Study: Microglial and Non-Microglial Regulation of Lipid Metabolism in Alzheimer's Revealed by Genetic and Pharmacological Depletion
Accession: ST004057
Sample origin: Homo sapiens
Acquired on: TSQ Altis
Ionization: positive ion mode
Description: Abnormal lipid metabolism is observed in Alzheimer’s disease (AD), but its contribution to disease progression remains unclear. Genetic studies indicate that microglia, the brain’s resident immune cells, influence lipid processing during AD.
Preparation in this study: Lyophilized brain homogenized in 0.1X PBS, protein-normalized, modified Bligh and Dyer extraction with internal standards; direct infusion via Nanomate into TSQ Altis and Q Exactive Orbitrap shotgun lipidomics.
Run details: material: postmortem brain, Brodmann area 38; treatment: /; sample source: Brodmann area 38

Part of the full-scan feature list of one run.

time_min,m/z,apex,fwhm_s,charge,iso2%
0.80,538.3,1.0e5,3,-,-
0.80,501.1,9.7e4,2,-,-
0.80,300.1,9.3e4,3,-,-
0.80,539.3,8.5e4,6,-,-
0.80,423.2,8.2e4,3,-,-
0.80,288.1,6.2e4,3,-,-
0.80,306.1,5.8e4,3,-,-
0.80,320.1,5.2e4,3,-,-
0.80,501.5,4.3e4,7,-,-
0.80,424.3,4.2e4,3,-,-
0.82,510.4,1.1e5,2,-,-
0.82,522.2,1.1e5,2,1,-
0.82,445.3,1.0e5,9,-,-
0.82,582.7,9.7e4,3,-,-
0.82,521.2,9.3e4,4,-,-
0.82,446.2,9.2e4,3,1,-
0.82,449.3,8.4e4,4,-,-
0.82,444.2,6.5e4,5,-,-
0.82,248.1,6.2e4,3,-,-
0.82,514.5,5.2e4,3,-,-
0.82,516.2,4.3e4,3,-,-
0.82,451.3,3.8e4,3,-,-
0.83,391.1,9.9e4,3,-,-
0.83,404.2,9.7e4,5,-,-
0.83,405.3,9.4e4,5,1,-
0.83,375.2,8.4e4,3,-,-
0.83,407.2,7.7e4,4,1,-
0.83,370.2,7.1e4,5,-,-
0.83,534.5,6.6e4,4,-,-
0.83,371.1,5.5e4,4,-,-
0.83,376.2,5.3e4,3,-,-
0.83,395.2,5.2e4,3,-,-
0.83,399.1,5.0e4,6,-,-
0.83,372.1,4.3e4,5,-,-
0.83,397.3,4.2e4,3,-,-
0.83,402.4,3.8e4,2,-,-
0.83,373.1,3.8e4,3,-,-
0.83,403.1,2.6e4,6,-,-
0.84,555.0,8.9e4,5,1,-
0.84,266.1,8.4e4,3,-,-
